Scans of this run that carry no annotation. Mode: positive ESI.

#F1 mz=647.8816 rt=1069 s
441.2654(1000)
591.3458(473)
385.1836(336)
442.2742(240)
592.3167(156)
347.1593(150)
291.0785(148)
329.1903(146)
235.0298(89)
535.3932(78)

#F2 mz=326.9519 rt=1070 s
186.1910(1000)
293.1293(171)
279.1370(130)
292.2048(98)
259.0844(87)
299.1785(78)
313.0613(60)
162.9294(58)
209.0293(57)
251.1013(51)

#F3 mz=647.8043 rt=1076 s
441.2512(1000)
591.3412(425)
385.1884(287)
442.2494(183)
329.1530(167)
592.2569(152)
347.1277(125)
235.0323(119)
386.1920(96)
291.0858(95)

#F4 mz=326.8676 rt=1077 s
186.1756(1000)
187.1436(174)
293.1072(111)
275.0351(109)
299.1965(108)
209.0842(105)
259.0682(100)
294.1467(96)
283.1937(94)
198.9308(93)

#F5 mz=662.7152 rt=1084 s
549.2764(1000)
336.1152(854)
551.2675(685)
607.2831(515)
495.2374(425)
449.1654(299)
552.2610(235)
550.2433(223)
218.0368(189)
496.2639(156)

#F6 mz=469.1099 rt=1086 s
467.1996(1000)
335.0905(843)
448.3531(673)
341.1572(654)
339.1445(608)
337.1422(449)
434.2090(422)
300.2004(420)
377.7750(390)
326.1130(388)

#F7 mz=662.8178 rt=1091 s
336.1312(1000)
549.2633(955)
551.2990(873)
607.3317(584)
495.2014(386)
449.2466(215)
337.0782(212)
550.2731(203)
552.2840(198)
496.1451(169)

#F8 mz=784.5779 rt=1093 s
616.6793(1000)
765.4911(901)
765.7531(867)
682.0535(818)
762.2797(747)
734.3376(701)
665.9297(659)
536.9004(647)
766.7765(599)
720.1448(589)

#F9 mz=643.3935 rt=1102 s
544.7432(1000)
621.9133(909)
568.5217(840)
599.3011(827)
600.3912(814)
405.1118(772)
620.8934(769)
537.2406(759)
467.2718(727)
575.9482(683)

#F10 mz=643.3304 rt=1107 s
626.4429(1000)
196.1251(996)
595.6552(978)
592.5533(962)
511.2561(930)
596.3615(888)
299.1166(868)
608.0283(753)
566.0258(732)
557.9605(724)

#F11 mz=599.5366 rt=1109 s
555.2274(1000)
493.1695(725)
305.0428(564)
568.7430(536)
558.1552(517)
582.5388(498)
578.8865(476)
479.3350(463)
571.2607(462)
580.3705(388)

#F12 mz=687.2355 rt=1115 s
640.3459(1000)
668.4305(795)
667.5222(714)
643.2980(428)
653.0240(410)
665.6975(379)
607.2900(334)
632.8401(319)
370.7406(301)
579.5897(301)

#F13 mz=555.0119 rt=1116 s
455.1125(1000)
362.8618(648)
493.8465(645)
433.1797(631)
497.0459(574)
499.2305(521)
495.5883(500)
505.1175(499)
526.1536(471)
361.7973(470)

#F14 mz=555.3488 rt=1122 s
361.8151(1000)
455.1933(936)
498.0750(923)
511.2388(867)
545.3969(768)
516.3080(725)
509.7537(610)
467.1368(583)
553.1501(534)
512.2528(533)

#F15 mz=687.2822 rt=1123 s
668.2025(1000)
643.2380(991)
669.2265(947)
640.3743(904)
588.1785(828)
668.4579(708)
667.6233(687)
595.9742(667)
272.8970(525)
641.2793(485)

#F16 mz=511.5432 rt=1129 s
491.1445(1000)
484.9306(801)
505.5225(715)
489.7851(657)
495.8679(643)
467.2747(594)
405.0712(525)
453.2131(482)
491.7213(471)
454.0766(465)

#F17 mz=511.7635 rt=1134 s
462.4641(1000)
492.9371(975)
505.7892(892)
336.9617(645)
495.6596(545)
495.1713(486)
449.0218(472)
489.8334(442)
504.0421(438)
485.8341(419)

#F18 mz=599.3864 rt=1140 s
589.9011(1000)
478.4912(964)
574.7429(840)
580.2225(803)
556.2233(741)
558.2911(651)
563.1741(637)
551.5767(609)
449.2371(589)
316.9906(581)

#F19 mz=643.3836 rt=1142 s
599.2370(1000)
542.6747(937)
619.2963(886)
551.9177(846)
601.1866(759)
550.8280(684)
626.4297(675)
557.9211(625)
625.4492(594)
552.8610(581)

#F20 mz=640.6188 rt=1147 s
214.0715(1000)
196.1494(811)
427.1738(569)
606.3359(516)
197.1055(469)
612.3891(378)
579.0845(253)
527.2458(233)
623.3371(196)
571.9902(180)

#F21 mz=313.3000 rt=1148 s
296.3128(1000)
295.9592(208)
109.1177(146)
237.2068(129)
239.2107(113)
239.8366(99)
101.0196(88)
297.3277(87)
103.1151(83)
281.9284(80)

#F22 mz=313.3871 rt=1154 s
296.3358(1000)
109.0967(471)
269.3040(360)
257.1959(349)
211.0529(269)
197.0844(247)
103.1363(225)
163.1468(223)
245.2406(202)
152.1156(190)

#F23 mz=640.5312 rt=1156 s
196.0912(1000)
214.0853(520)
268.1429(512)
527.1111(426)
628.1522(402)
622.1468(306)
197.1109(257)
484.4905(244)
623.3195(216)
427.2742(215)

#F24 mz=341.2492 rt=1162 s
249.2747(1000)
295.8590(994)
122.8970(728)
270.9907(651)
137.1154(633)
324.7098(472)
266.0224(442)
272.0530(356)
327.0522(248)
229.0835(222)

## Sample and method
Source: Fungi
MS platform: amaZon X
Study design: Crude extracts of many fungal strains isolated from plant root endosphere were profiled by UPLC-ESI-MS/MS for chemotaxonomy. Each run is a different strain in pure culture.
Preparation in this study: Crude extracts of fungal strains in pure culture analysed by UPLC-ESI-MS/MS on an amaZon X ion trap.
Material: crude extract of pure fungal culture
Setting: root endosphere isolate
Method: UPLC-ESI-MS/MS, amaZon X
Title: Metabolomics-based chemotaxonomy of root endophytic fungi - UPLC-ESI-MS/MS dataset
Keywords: Endophytes, Fungi
MassIVE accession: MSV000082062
